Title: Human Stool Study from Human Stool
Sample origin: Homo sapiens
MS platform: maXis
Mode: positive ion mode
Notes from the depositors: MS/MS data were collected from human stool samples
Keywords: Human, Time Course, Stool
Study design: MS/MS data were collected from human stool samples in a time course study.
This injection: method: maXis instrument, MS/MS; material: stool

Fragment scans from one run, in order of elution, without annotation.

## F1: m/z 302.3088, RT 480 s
idx|mass/charge|norm. int.
1|88.079|0.035
2|102.092|0.061
3|106.089|0.081
4|106.109|0.036
5|107.087|0.037
6|121.103|0.043
7|131.004|0.037
8|141.073|0.033
9|149.064|0.036
10|171.108|0.040
11|173.946|0.033
12|185.012|0.037
13|189.120|0.033
14|195.156|0.037
15|209.184|0.033
16|215.102|0.033
17|218.115|0.038
18|233.171|0.036
19|258.281|0.084
20|284.295|0.225
21|285.304|0.061
22|302.309|1.000

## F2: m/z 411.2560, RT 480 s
idx|mass/charge|norm. int.
1|110.069|0.055
2|118.848|0.062
3|119.087|0.267
4|131.096|0.057
5|133.069|0.117
6|135.083|0.116
7|136.092|0.061
8|145.030|0.078
9|145.103|0.063
10|177.057|0.162
11|188.121|0.063
12|197.134|0.060
13|242.121|0.059
14|269.207|0.056
15|283.168|0.055
16|290.183|0.064
17|327.275|0.060
18|335.239|0.057
19|341.227|0.056
20|344.665|0.064
21|409.184|0.078
22|411.255|1.000

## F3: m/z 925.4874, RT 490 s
idx|mass/charge|norm. int.
1|119.088|0.169
2|135.081|0.141
3|155.070|0.112
4|215.111|0.108
5|303.284|0.101
6|318.153|0.105
7|358.289|0.098
8|415.216|0.146
9|418.348|0.111
10|437.194|0.721
11|438.208|0.117
12|459.362|0.122
13|473.316|0.105
14|477.364|0.100
15|508.258|0.110
16|510.465|0.097
17|511.350|0.108
18|513.362|0.119
19|703.232|0.122
20|821.310|0.105
21|922.004|0.108
22|925.484|1.000

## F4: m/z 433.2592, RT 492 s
idx|mass/charge|norm. int.
1|91.056|0.127
2|105.073|0.128
3|107.089|0.380
4|108.089|0.082
5|119.088|1.000
6|120.092|0.098
7|129.057|0.072
8|133.068|0.076
9|135.084|0.602
10|136.085|0.089
11|137.049|0.073
12|139.053|0.076
13|147.066|0.127
14|147.121|0.080
15|161.137|0.085
16|171.120|0.082
17|177.054|0.086
18|265.146|0.082
19|318.283|0.082
20|331.230|0.106
21|333.234|0.077
22|433.261|0.243

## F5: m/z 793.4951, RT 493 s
idx|mass/charge|norm. int.
1|119.088|0.048
2|155.073|0.028
3|177.060|0.035
4|367.133|0.029
5|374.095|0.025
6|375.257|0.036
7|376.264|0.029
8|377.274|0.047
9|378.271|0.042
10|379.285|0.143
11|380.291|0.059
12|381.294|0.029
13|392.173|0.026
14|395.242|0.025
15|435.269|0.037
16|437.200|1.000
17|437.293|0.032
18|438.204|0.261
19|439.205|0.028
20|440.054|0.025
21|599.118|0.042
22|791.198|0.046

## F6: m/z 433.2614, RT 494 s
idx|mass/charge|norm. int.
1|98.974|0.108
2|107.089|0.371
3|111.045|0.195
4|117.062|0.130
5|119.088|1.000
6|120.092|0.166
7|133.067|0.185
8|135.083|0.635
9|136.086|0.114
10|145.104|0.098
11|148.070|0.125
12|220.063|0.114
13|270.250|0.104
14|281.137|0.106
15|295.081|0.101
16|316.274|0.100
17|323.223|0.108
18|326.169|0.114
19|331.230|0.211
20|333.243|0.098
21|375.258|0.120
22|433.264|0.656

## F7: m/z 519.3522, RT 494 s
idx|mass/charge|norm. int.
1|119.085|0.157
2|124.999|0.102
3|141.069|0.993
4|144.103|0.116
5|159.131|0.102
6|181.102|0.109
7|184.076|0.169
8|201.125|0.093
9|235.132|0.094
10|241.198|0.118
11|267.135|0.102
12|283.194|0.093
13|317.268|0.102
14|337.278|0.094
15|359.254|0.162
16|362.252|0.094
17|417.318|0.270
18|423.115|0.096
19|486.911|0.112
20|487.205|0.093
21|517.358|0.428
22|519.350|1.000

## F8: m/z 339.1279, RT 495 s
idx|mass/charge|norm. int.
1|91.042|0.115
2|119.050|0.224
3|123.081|0.157
4|131.053|0.122
5|145.031|0.222
6|147.047|1.000
7|148.056|0.166
8|149.060|0.118
9|151.079|0.141
10|152.074|0.111
11|153.064|0.110
12|161.060|0.111
13|162.139|0.112
14|177.058|0.771
15|185.130|0.107
16|195.084|0.143
17|223.084|0.259
18|225.108|0.101
19|255.106|0.193
20|257.110|0.105
21|289.087|0.122
22|296.267|0.112

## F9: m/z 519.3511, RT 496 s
idx|mass/charge|norm. int.
1|68.945|0.152
2|95.090|0.194
3|137.047|0.128
4|141.068|1.000
5|142.068|0.149
6|146.109|0.135
7|152.082|0.138
8|160.081|0.133
9|184.073|0.166
10|210.032|0.145
11|315.208|0.128
12|341.245|0.235
13|360.255|0.217
14|395.223|0.163
15|417.307|0.217
16|418.309|0.182
17|437.205|0.222
18|459.336|0.177
19|516.345|0.161
20|517.246|0.205
21|517.359|0.478
22|519.354|0.783

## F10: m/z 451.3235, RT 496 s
idx|mass/charge|norm. int.
1|104.997|0.143
2|120.084|0.228
3|121.041|0.320
4|122.045|0.149
5|127.006|0.149
6|139.053|1.000
7|148.118|0.160
8|188.152|0.143
9|201.163|0.191
10|203.132|0.147
11|221.139|0.151
12|227.039|0.145
13|237.012|0.154
14|247.141|0.154
15|276.219|0.160
16|357.174|0.158
17|363.240|0.143
18|388.243|0.154
19|418.341|0.145
20|430.738|0.151
21|449.226|0.147
22|451.318|0.427

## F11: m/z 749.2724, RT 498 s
idx|mass/charge|norm. int.
1|117.034|0.035
2|137.063|0.039
3|145.033|0.174
4|149.066|0.047
5|177.058|1.000
6|178.061|0.118
7|231.068|0.097
8|232.073|0.063
9|245.087|0.033
10|257.086|0.092
11|258.094|0.047
12|259.099|0.044
13|285.118|0.043
14|369.140|0.053
15|370.143|0.051
16|379.290|0.032
17|381.135|0.078
18|435.264|0.043
19|437.202|0.246
20|437.262|0.032
21|438.200|0.072
22|439.217|0.032

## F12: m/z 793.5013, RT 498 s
idx|mass/charge|norm. int.
1|135.081|0.046
2|177.058|0.048
3|180.109|0.054
4|203.047|0.031
5|264.200|0.036
6|281.141|0.034
7|377.272|0.073
8|378.280|0.040
9|379.288|0.124
10|380.288|0.081
11|397.344|0.033
12|411.214|0.032
13|435.279|0.038
14|437.201|1.000
15|438.208|0.212
16|439.202|0.049
17|469.667|0.032
18|504.346|0.034
19|540.229|0.040
20|553.879|0.036
21|673.267|0.031
22|791.170|0.050

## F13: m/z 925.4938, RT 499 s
idx|mass/charge|norm. int.
1|123.117|0.096
2|205.109|0.111
3|213.122|0.105
4|263.143|0.093
5|307.202|0.107
6|308.158|0.111
7|313.277|0.100
8|341.181|0.094
9|358.219|0.096
10|418.336|0.093
11|435.275|0.099
12|437.115|0.104
13|437.203|0.238
14|529.939|0.099
15|532.197|0.105
16|538.321|0.100
17|556.185|0.101
18|595.943|0.107
19|735.321|0.093
20|922.031|0.111
21|923.498|0.108
22|925.492|1.000

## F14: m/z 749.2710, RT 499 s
idx|mass/charge|norm. int.
1|117.066|0.085
2|137.058|0.086
3|145.030|0.351
4|177.058|0.935
5|178.059|0.155
6|231.068|0.191
7|257.086|0.296
8|258.084|0.104
9|259.100|0.209
10|260.106|0.076
11|285.120|0.107
12|335.222|0.125
13|369.141|0.121
14|379.291|0.093
15|381.140|0.108
16|391.126|0.081
17|436.052|0.081
18|436.290|0.082
19|437.200|1.000
20|438.202|0.255
21|459.990|0.085
22|691.362|0.078

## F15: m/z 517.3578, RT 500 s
idx|mass/charge|norm. int.
1|110.074|0.135
2|133.113|0.145
3|141.069|0.228
4|159.006|0.164
5|184.074|0.172
6|193.129|0.135
7|222.050|0.137
8|238.051|0.154
9|347.203|0.137
10|374.183|0.139
11|375.157|0.149
12|410.986|0.149
13|413.242|0.226
14|417.320|0.151
15|431.816|0.143
16|449.270|0.162
17|450.317|0.145
18|460.341|0.139
19|497.314|0.156
20|515.343|0.135
21|515.379|0.166
22|517.361|1.000

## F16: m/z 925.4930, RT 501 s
idx|mass/charge|norm. int.
1|163.062|0.048
2|174.044|0.046
3|182.084|0.048
4|263.132|0.047
5|272.064|0.046
6|319.085|0.046
7|343.167|0.045
8|346.393|0.046
9|364.940|0.046
10|399.326|0.047
11|437.198|0.120
12|471.742|0.059
13|495.192|0.069
14|495.230|0.062
15|511.312|0.064
16|517.191|0.112
17|518.181|0.062
18|523.839|0.045
19|533.320|0.074
20|556.437|0.046
21|923.480|0.053
22|925.497|1.000

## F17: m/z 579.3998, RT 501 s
idx|mass/charge|norm. int.
1|135.118|0.207
2|136.088|0.087
3|141.072|0.091
4|145.050|0.139
5|159.122|0.092
6|161.137|0.274
7|163.068|0.113
8|165.081|0.124
9|173.132|0.087
10|185.135|0.111
11|189.165|0.111
12|203.181|0.081
13|255.215|1.000
14|256.219|0.222
15|259.174|0.076
16|273.226|0.103
17|274.227|0.096
18|311.149|0.092
19|358.295|0.077
20|435.283|0.505
21|468.307|0.087
22|564.390|0.084

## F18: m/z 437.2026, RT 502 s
idx|mass/charge|norm. int.
1|127.076|0.039
2|133.022|0.038
3|133.072|0.053
4|189.165|0.070
5|203.186|0.056
6|295.159|0.040
7|299.264|0.082
8|303.125|0.065
9|333.247|0.184
10|334.257|0.042
11|336.296|0.057
12|357.252|0.060
13|360.228|0.038
14|367.097|0.043
15|375.258|0.106
16|376.256|0.068
17|384.335|0.078
18|395.287|0.040
19|404.133|0.045
20|429.227|0.041
21|435.280|0.865
22|437.203|1.000

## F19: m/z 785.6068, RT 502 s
idx|mass/charge|norm. int.
1|189.168|0.029
2|195.142|0.026
3|203.184|0.021
4|215.183|0.033
5|221.157|0.024
6|243.215|0.026
7|247.176|0.028
8|275.204|0.033
9|321.263|0.033
10|339.274|0.100
11|340.276|0.025
12|357.286|1.000
13|358.289|0.287
14|359.290|0.039
15|375.299|0.031
16|437.201|0.024

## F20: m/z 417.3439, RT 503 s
idx|mass/charge|norm. int.
1|105.073|0.072
2|107.087|0.197
3|115.056|0.055
4|119.089|1.000
5|120.091|0.163
6|121.106|0.078
7|133.068|0.076
8|135.083|0.174
9|145.103|0.106
10|147.121|0.116
11|159.122|0.068
12|161.136|0.650
13|163.115|0.066
14|173.136|0.073
15|201.164|0.063
16|255.215|0.453
17|256.218|0.083
18|273.226|0.716
19|274.229|0.139
20|357.286|0.078
21|415.289|0.263
22|417.343|0.058

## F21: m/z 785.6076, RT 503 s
idx|mass/charge|norm. int.
1|175.152|0.026
2|189.168|0.021
3|195.141|0.032
4|215.183|0.033
5|221.158|0.024
6|229.198|0.022
7|243.214|0.038
8|247.172|0.027
9|261.189|0.021
10|321.264|0.024
11|339.274|0.105
12|340.279|0.022
13|357.286|1.000
14|358.289|0.248
15|359.292|0.037
16|375.297|0.044
17|437.204|0.029

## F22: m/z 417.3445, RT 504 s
idx|mass/charge|norm. int.
1|107.090|0.127
2|119.089|1.000
3|120.091|0.120
4|121.104|0.051
5|133.068|0.057
6|135.084|0.150
7|145.104|0.068
8|147.120|0.122
9|149.135|0.052
10|159.120|0.071
11|161.136|0.543
12|162.139|0.086
13|163.114|0.057
14|173.133|0.060
15|175.152|0.042
16|215.184|0.036
17|255.216|0.482
18|256.217|0.103
19|273.227|0.744
20|274.228|0.161
21|357.284|0.084
22|415.289|0.184

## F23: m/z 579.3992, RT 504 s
idx|mass/charge|norm. int.
1|119.089|0.050
2|127.043|0.042
3|133.104|0.077
4|135.120|0.067
5|145.107|0.102
6|147.119|0.166
7|159.120|0.069
8|161.135|0.314
9|162.141|0.072
10|173.137|0.059
11|175.153|0.042
12|177.172|0.043
13|255.215|1.000
14|256.218|0.238
15|257.223|0.072
16|273.229|0.182
17|274.233|0.069
18|357.280|0.068
19|381.311|0.056
20|435.281|0.453
21|436.288|0.167
22|579.396|0.126

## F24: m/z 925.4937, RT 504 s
idx|mass/charge|norm. int.
1|145.050|0.031
2|163.062|0.022
3|187.172|0.021
4|267.133|0.022
5|326.129|0.021
6|399.326|0.022
7|417.346|0.026
8|418.344|0.025
9|418.356|0.027
10|437.195|0.033
11|441.115|0.023
12|471.235|0.032
13|511.315|0.027
14|514.212|0.022
15|517.179|0.030
16|535.247|0.022
17|536.315|0.022
18|547.815|0.021
19|847.534|0.023
20|905.553|0.024
21|923.495|0.029
22|925.494|1.000

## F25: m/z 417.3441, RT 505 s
idx|mass/charge|norm. int.
1|91.058|0.047
2|105.073|0.038
3|107.088|0.121
4|117.073|0.033
5|119.089|1.000
6|120.092|0.127
7|133.069|0.057
8|133.103|0.038
9|135.083|0.164
10|135.117|0.040
11|145.103|0.038
12|147.118|0.057
13|159.121|0.051
14|161.136|0.267
15|162.140|0.044
16|171.118|0.030
17|173.135|0.031
18|255.215|0.193
19|256.216|0.044
20|273.225|0.250
21|274.230|0.042
22|415.285|0.081

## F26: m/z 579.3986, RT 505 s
idx|mass/charge|norm. int.
1|97.032|0.073
2|107.085|0.063
3|119.087|0.077
4|121.101|0.074
5|145.102|0.138
6|147.120|0.138
7|159.119|0.072
8|161.135|0.406
9|162.141|0.080
10|187.154|0.067
11|255.215|1.000
12|256.218|0.218
13|273.228|0.177
14|274.226|0.069
15|288.164|0.061
16|357.284|0.082
17|381.321|0.063
18|399.326|0.071
19|431.251|0.088
20|435.280|0.323
21|436.283|0.112
22|579.393|0.160

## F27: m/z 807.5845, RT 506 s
idx|mass/charge|norm. int.
1|270.090|0.060
2|357.287|0.068
3|358.278|0.073
4|391.253|0.144
5|392.259|0.098
6|393.261|0.093
7|395.283|0.094
8|407.232|0.068
9|413.274|0.735
10|413.329|0.073
11|414.276|0.271
12|415.286|1.000
13|416.292|0.331
14|433.301|0.186
15|435.294|0.067
16|436.278|0.065
17|437.198|0.659
18|438.206|0.179
19|447.238|0.073
20|453.171|0.060
21|471.233|0.100
22|471.275|0.060

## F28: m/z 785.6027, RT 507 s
idx|mass/charge|norm. int.
1|147.119|0.036
2|149.135|0.056
3|181.124|0.047
4|189.170|0.037
5|203.181|0.043
6|215.182|0.049
7|243.213|0.043
8|321.263|0.050
9|339.276|0.060
10|355.269|0.091
11|356.270|0.060
12|357.284|1.000
13|358.286|0.356
14|373.245|0.043
15|373.279|0.060
16|375.292|0.045
17|393.269|0.036
18|415.290|0.059
19|431.254|0.039
20|435.280|0.065
21|437.198|0.122
22|438.209|0.041

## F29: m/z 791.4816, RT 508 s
idx|mass/charge|norm. int.
1|155.071|0.021
2|357.279|0.020
3|358.289|0.028
4|373.248|0.021
5|375.260|0.026
6|377.272|0.738
7|377.338|0.031
8|378.275|0.180
9|379.279|0.047
10|411.232|0.026
11|435.276|0.077
12|436.283|0.030
13|437.200|1.000
14|438.204|0.256
15|439.206|0.065

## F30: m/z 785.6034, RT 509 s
idx|mass/charge|norm. int.
1|135.116|0.045
2|149.136|0.049
3|175.151|0.042
4|195.140|0.041
5|215.182|0.051
6|217.166|0.046
7|221.151|0.057
8|243.214|0.074
9|261.180|0.058
10|321.265|0.092
11|337.259|0.047
12|339.275|0.166
13|340.275|0.050
14|355.271|0.079
15|357.284|1.000
16|358.287|0.272
17|359.290|0.050
18|373.202|0.042
19|374.278|0.042
20|415.286|0.073
21|435.277|0.079
22|437.193|0.168

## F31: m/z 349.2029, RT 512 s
idx|mass/charge|norm. int.
1|109.102|0.081
2|133.119|0.081
3|143.085|0.089
4|145.101|0.142
5|168.002|0.081
6|175.143|0.085
7|180.102|0.153
8|181.118|0.094
9|189.150|0.097
10|193.058|0.149
11|220.075|0.083
12|225.074|0.083
13|227.075|0.116
14|229.100|0.077
15|234.877|0.119
16|235.157|0.087
17|247.130|0.154
18|257.017|0.080
19|303.134|0.099
20|317.221|0.080
21|347.159|0.078
22|349.202|1.000

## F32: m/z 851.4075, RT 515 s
idx|mass/charge|norm. int.
1|303.127|0.045
2|435.274|0.206
3|436.278|0.106
4|437.197|1.000
5|437.278|0.033
6|438.201|0.294
7|439.203|0.058

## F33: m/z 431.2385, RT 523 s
idx|mass/charge|norm. int.
1|109.100|0.191
2|119.087|0.185
3|120.090|0.151
4|129.064|0.201
5|133.107|0.133
6|135.081|0.253
7|135.120|0.182
8|145.100|0.170
9|156.091|0.126
10|169.107|0.147
11|171.116|0.125
12|175.109|0.165
13|192.070|0.125
14|193.123|0.156
15|199.146|0.136
16|253.197|0.194
17|271.099|0.172
18|329.207|0.177
19|335.144|0.123
20|353.197|0.182
21|371.214|0.183
22|431.240|1.000

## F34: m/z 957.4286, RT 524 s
idx|mass/charge|norm. int.
1|145.029|0.336
2|177.054|0.965
3|178.054|0.272
4|259.095|0.288
5|488.221|0.325
6|506.212|0.528
7|515.184|0.248
8|532.204|0.680
9|533.208|0.301
10|587.308|0.323
11|605.343|0.309
12|613.298|0.496
13|614.302|0.312
14|638.272|0.421
15|681.324|0.301
16|683.277|0.315
17|781.381|0.256
18|782.398|0.248
19|814.333|0.403
20|815.343|0.533
21|939.432|0.445
22|957.418|1.000

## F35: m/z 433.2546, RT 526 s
idx|mass/charge|norm. int.
1|119.084|0.333
2|129.024|0.138
3|131.082|0.162
4|135.081|0.305
5|139.051|0.166
6|159.117|0.185
7|160.971|0.138
8|177.129|0.130
9|192.188|0.129
10|228.084|0.168
11|321.098|0.136
12|329.210|0.312
13|332.231|0.201
14|334.254|0.150
15|349.181|0.138
16|357.240|0.203
17|373.233|0.305
18|374.233|0.162
19|375.247|0.256
20|416.311|0.139
21|431.238|0.367
22|433.255|1.000

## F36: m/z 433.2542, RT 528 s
idx|mass/charge|norm. int.
1|91.058|0.114
2|107.086|0.272
3|119.089|0.440
4|135.080|0.117
5|135.115|0.117
6|147.120|0.161
7|179.050|0.122
8|227.184|0.120
9|231.020|0.119
10|232.964|0.115
11|243.177|0.119
12|285.122|0.120
13|295.148|0.147
14|329.209|0.199
15|331.226|0.193
16|355.214|0.260
17|358.251|0.143
18|371.218|0.120
19|373.230|0.127
20|382.161|0.132
21|431.244|0.316
22|433.256|1.000

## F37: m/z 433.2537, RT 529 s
idx|mass/charge|norm. int.
1|119.085|0.137
2|135.080|0.412
3|147.028|0.120
4|149.129|0.126
5|168.082|0.120
6|201.000|0.114
7|237.951|0.142
8|265.142|0.115
9|299.152|0.180
10|303.116|0.140
11|329.210|0.256
12|331.220|0.169
13|333.237|0.227
14|339.256|0.173
15|341.176|0.142
16|347.247|0.128
17|355.216|0.230
18|371.223|0.114
19|372.217|0.137
20|375.256|0.260
21|431.240|0.407
22|433.256|1.000

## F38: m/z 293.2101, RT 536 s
idx|mass/charge|norm. int.
1|93.066|0.169
2|115.964|0.293
3|117.961|0.157
4|117.998|0.319
5|125.058|0.160
6|136.926|0.164
7|159.013|0.162
8|160.092|0.181
9|165.127|0.155
10|171.118|0.171
11|175.109|0.181
12|180.070|0.183
13|183.076|0.157
14|193.087|0.181
15|194.094|0.164
16|201.079|0.178
17|205.013|0.157
18|207.093|0.207
19|215.107|0.232
20|223.100|0.183
21|261.131|0.310
22|293.211|1.000

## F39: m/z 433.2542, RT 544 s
idx|mass/charge|norm. int.
1|107.087|0.041
2|110.105|0.034
3|147.120|0.033
4|160.073|0.066
5|172.110|0.034
6|179.820|0.034
7|188.085|0.033
8|196.085|0.035
9|197.091|0.038
10|209.141|0.041
11|286.318|0.033
12|330.213|0.044
13|331.223|0.099
14|332.223|0.036
15|355.224|0.086
16|356.228|0.062
17|372.213|0.045
18|373.233|0.099
19|375.198|0.039
20|375.235|0.038
21|431.230|0.052
22|433.254|1.000

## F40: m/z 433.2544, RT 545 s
idx|mass/charge|norm. int.
1|119.087|0.051
2|165.089|0.069
3|172.109|0.083
4|179.061|0.048
5|189.126|0.053
6|189.177|0.063
7|196.107|0.060
8|213.167|0.050
9|224.153|0.051
10|240.105|0.048
11|316.954|0.053
12|331.229|0.136
13|332.220|0.064
14|333.238|0.053
15|355.223|0.138
16|373.234|0.224
17|374.237|0.066
18|375.245|0.057
19|388.328|0.050
20|390.216|0.053
21|431.240|0.068
22|433.255|1.000

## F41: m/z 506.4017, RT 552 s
idx|mass/charge|norm. int.
1|78.083|0.056
2|104.108|0.624
3|105.113|0.090
4|109.063|0.048
5|118.091|0.048
6|132.101|0.113
7|133.105|0.084
8|153.038|0.064
9|176.993|0.055
10|180.103|0.048
11|181.110|0.055
12|185.128|0.064
13|200.147|0.051
14|201.124|0.064
15|221.093|0.048
16|229.116|0.052
17|231.132|0.171
18|236.139|0.055
19|268.300|0.051
20|309.238|0.048
21|365.184|0.079
22|506.404|1.000

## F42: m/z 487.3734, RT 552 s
idx|mass/charge|norm. int.
1|109.100|0.136
2|137.040|0.168
3|153.037|0.134
4|159.118|0.132
5|165.096|0.138
6|165.113|0.187
7|172.110|0.132
8|190.157|0.132
9|191.008|0.158
10|217.127|0.160
11|244.135|0.164
12|261.131|0.148
13|273.131|0.142
14|285.253|0.177
15|303.123|0.221
16|303.227|0.134
17|311.185|0.162
18|318.190|0.152
19|326.307|0.136
20|357.271|0.138
21|467.325|0.146
22|487.371|1.000

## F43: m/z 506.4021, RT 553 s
idx|mass/charge|norm. int.
1|56.024|0.053
2|101.031|0.049
3|104.108|0.848
4|105.110|0.089
5|114.099|0.047
6|132.102|0.233
7|153.037|0.067
8|155.069|0.045
9|165.094|0.045
10|176.076|0.055
11|179.188|0.044
12|180.090|0.062
13|183.111|0.047
14|187.151|0.046
15|211.111|0.048
16|231.128|0.087
17|292.112|0.046
18|317.035|0.050
19|356.667|0.046
20|419.196|0.052
21|421.256|0.046
22|506.402|1.000

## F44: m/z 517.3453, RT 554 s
idx|mass/charge|norm. int.
1|62.935|0.109
2|104.107|0.129
3|122.020|0.109
4|137.045|0.688
5|138.048|0.106
6|140.058|0.124
7|149.093|0.105
8|166.080|0.103
9|197.083|0.138
10|220.222|0.103
11|245.146|0.112
12|255.200|0.117
13|266.263|0.111
14|321.085|0.103
15|334.186|0.103
16|337.245|0.103
17|365.194|0.103
18|392.004|0.108
19|418.999|0.103
20|487.054|0.108
21|515.322|0.295
22|517.346|1.000

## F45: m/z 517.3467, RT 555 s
idx|mass/charge|norm. int.
1|96.051|0.128
2|122.104|0.120
3|137.046|0.680
4|138.049|0.127
5|139.051|0.265
6|179.115|0.118
7|179.998|0.120
8|189.043|0.137
9|200.237|0.130
10|230.116|0.217
11|243.179|0.115
12|279.072|0.115
13|279.109|0.127
14|313.270|0.120
15|320.225|0.145
16|392.221|0.113
17|455.209|0.130
18|459.262|0.262
19|460.336|0.147
20|497.347|0.133
21|515.376|0.142
22|517.349|1.000

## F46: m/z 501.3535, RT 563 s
idx|mass/charge|norm. int.
1|147.044|0.061
2|148.050|0.039
3|188.145|0.038
4|224.095|0.072
5|264.265|0.086
6|292.055|0.039
7|302.138|0.052
8|305.176|0.064
9|307.228|0.043
10|309.114|0.059
11|313.048|0.039
12|336.243|0.043
13|402.022|0.039
14|429.069|0.047
15|462.410|0.042
16|481.326|0.043
17|484.755|0.041
18|494.365|0.041
19|498.491|0.039
20|499.343|0.064
21|499.374|0.061
22|501.353|1.000

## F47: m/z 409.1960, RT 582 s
idx|mass/charge|norm. int.
1|59.037|0.074
2|79.916|0.070
3|105.070|0.063
4|113.942|0.071
5|121.103|0.100
6|129.071|0.107
7|135.118|0.064
8|149.091|0.069
9|155.070|0.070
10|158.089|0.069
11|159.116|0.077
12|195.109|0.075
13|219.109|0.075
14|257.068|0.098
15|292.142|0.070
16|293.105|0.094
17|311.118|0.091
18|321.229|0.088
19|341.237|0.078
20|346.157|0.070
21|381.252|0.074
22|409.194|1.000

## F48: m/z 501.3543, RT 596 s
idx|mass/charge|norm. int.
1|121.106|0.081
2|178.187|0.077
3|197.938|0.080
4|227.103|0.120
5|239.125|0.098
6|246.149|0.096
7|249.099|0.087
8|257.138|0.109
9|275.153|0.094
10|277.179|0.080
11|293.165|0.101
12|299.132|0.078
13|315.046|0.086
14|327.207|0.084
15|327.247|0.078
16|354.127|0.117
17|439.366|0.075
18|451.279|0.094
19|468.233|0.081
20|499.275|0.074
21|499.336|0.343
22|501.353|1.000

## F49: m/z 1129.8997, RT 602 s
idx|mass/charge|norm. int.
1|121.101|0.036
2|135.119|0.048
3|151.149|0.035
4|155.067|0.042
5|163.150|0.035
6|177.161|0.058
7|181.118|0.049
8|191.178|0.044
9|195.136|0.069
10|209.151|0.072
11|217.195|0.055
12|223.163|0.050
13|245.224|0.064
14|249.186|0.038
15|263.200|0.044
16|277.216|0.047
17|323.271|0.077
18|341.282|0.228
19|342.282|0.056
20|359.293|1.000
21|360.297|0.316
22|717.581|0.034

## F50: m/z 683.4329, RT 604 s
idx|mass/charge|norm. int.
1|254.014|0.040
2|301.143|0.047
3|307.215|0.043
4|317.207|0.052
5|319.225|0.263
6|335.162|0.041
7|350.236|0.043
8|351.246|0.043
9|352.277|0.058
10|354.261|0.056
11|355.185|0.056
12|357.236|0.042
13|361.244|0.049
14|369.201|0.058
15|375.252|0.076
16|387.210|0.286
17|388.216|0.073
18|389.233|0.051
19|403.229|0.072
20|409.197|0.071
21|629.110|0.040
22|683.430|1.000

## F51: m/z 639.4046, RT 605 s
idx|mass/charge|norm. int.
1|137.040|0.046
2|146.097|0.044
3|152.109|0.045
4|175.099|0.054
5|248.218|0.044
6|299.131|0.056
7|301.145|0.086
8|307.225|0.048
9|308.224|0.101
10|311.247|0.059
11|319.227|0.081
12|327.223|0.077
13|341.203|0.116
14|359.213|0.049
15|361.237|0.072
16|363.213|0.118
17|365.131|0.069
18|369.885|0.054
19|417.252|0.043
20|439.295|0.046
21|567.792|0.043
22|639.408|1.000

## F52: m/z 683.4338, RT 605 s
idx|mass/charge|norm. int.
1|144.048|0.057
2|219.191|0.056
3|287.128|0.056
4|301.136|0.058
5|310.155|0.055
6|317.209|0.098
7|319.223|0.224
8|321.227|0.059
9|335.121|0.083
10|343.234|0.057
11|358.245|0.056
12|369.205|0.173
13|373.201|0.098
14|375.256|0.103
15|378.112|0.061
16|387.213|0.398
17|389.260|0.066
18|403.222|0.061
19|404.219|0.087
20|405.223|0.061
21|409.229|0.081
22|683.432|1.000

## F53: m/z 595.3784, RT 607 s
idx|mass/charge|norm. int.
1|167.117|0.036
2|181.166|0.039
3|269.098|0.038
4|279.230|0.040
5|301.139|0.481
6|301.181|0.047
7|302.144|0.067
8|307.219|0.064
9|317.207|0.075
10|318.210|0.050
11|318.914|0.042
12|319.223|1.000
13|319.290|0.039
14|320.224|0.179
15|321.232|0.038
16|325.218|0.045
17|433.251|0.044
18|440.179|0.037
19|509.266|0.058
20|551.258|0.038
21|593.417|0.066
22|595.379|0.904

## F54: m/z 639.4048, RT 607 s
idx|mass/charge|norm. int.
1|122.060|0.044
2|132.959|0.045
3|177.125|0.045
4|301.147|0.047
5|306.107|0.069
6|307.217|0.071
7|309.255|0.045
8|313.235|0.040
9|317.149|0.040
10|319.223|0.081
11|327.229|0.049
12|340.191|0.041
13|341.204|0.098
14|351.246|0.051
15|358.118|0.050
16|361.260|0.046
17|363.214|0.284
18|364.213|0.052
19|365.149|0.058
20|373.196|0.042
21|637.420|0.057
22|639.406|1.000

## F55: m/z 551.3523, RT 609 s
idx|mass/charge|norm. int.
1|105.071|0.042
2|131.077|0.037
3|133.101|0.039
4|142.060|0.036
5|159.118|0.036
6|184.016|0.038
7|185.061|0.035
8|273.151|0.040
9|345.236|0.058
10|407.227|0.045
11|424.316|0.053
12|425.350|0.042
13|448.938|0.037
14|449.235|0.035
15|453.268|0.061
16|479.253|0.041
17|481.254|0.037
18|509.251|0.107
19|525.278|0.058
20|535.257|0.043
21|549.422|0.041
22|551.354|1.000

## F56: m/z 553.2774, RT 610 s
idx|mass/charge|norm. int.
1|155.071|0.041
2|175.143|0.042
3|301.139|0.038
4|319.228|0.039
5|371.220|0.038
6|378.142|0.032
7|409.235|0.034
8|435.212|0.036
9|437.243|0.036
10|449.231|0.033
11|453.255|0.064
12|465.226|0.042
13|481.272|0.082
14|509.259|0.071
15|510.251|0.053
16|525.279|0.138
17|526.286|0.083
18|535.378|0.034
19|550.275|0.032
20|551.288|0.066
21|551.352|0.874
22|553.278|1.000

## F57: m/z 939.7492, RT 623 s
idx|mass/charge|norm. int.
1|339.219|0.196
2|340.223|0.041
3|357.230|0.321
4|358.234|0.067
5|375.240|0.149
6|376.242|0.039
7|639.485|1.000
8|640.487|0.373
9|641.489|0.091

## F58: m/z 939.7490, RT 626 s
idx|mass/charge|norm. int.
1|339.219|0.201
2|340.224|0.038
3|357.230|0.365
4|358.233|0.073
5|375.240|0.164
6|376.243|0.027
7|639.485|1.000
8|640.488|0.424
9|641.489|0.100
10|643.483|0.020

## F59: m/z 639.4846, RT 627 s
idx|mass/charge|norm. int.
1|301.139|0.063
2|313.217|0.044
3|321.207|0.299
4|322.217|0.049
5|323.253|0.455
6|324.257|0.178
7|325.273|0.045
8|327.225|0.063
9|335.253|0.062
10|336.258|0.103
11|337.269|0.837
12|338.273|0.138
13|339.219|1.000
14|340.223|0.142
15|341.210|0.080
16|343.218|0.120
17|357.230|0.971
18|358.235|0.234
19|359.257|0.042
20|375.238|0.449
21|376.245|0.077
22|639.485|0.247

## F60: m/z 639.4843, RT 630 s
idx|mass/charge|norm. int.
1|193.122|0.064
2|321.210|0.288
3|322.216|0.069
4|323.256|0.349
5|324.262|0.152
6|325.255|0.074
7|337.270|0.655
8|338.273|0.161
9|339.219|1.000
10|339.282|0.073
11|340.223|0.223
12|341.205|0.204
13|343.221|0.324
14|344.224|0.052
15|355.212|0.100
16|357.227|0.984
17|358.234|0.329
18|359.246|0.052
19|373.230|0.087
20|375.240|0.367
21|376.243|0.116
22|639.479|0.216
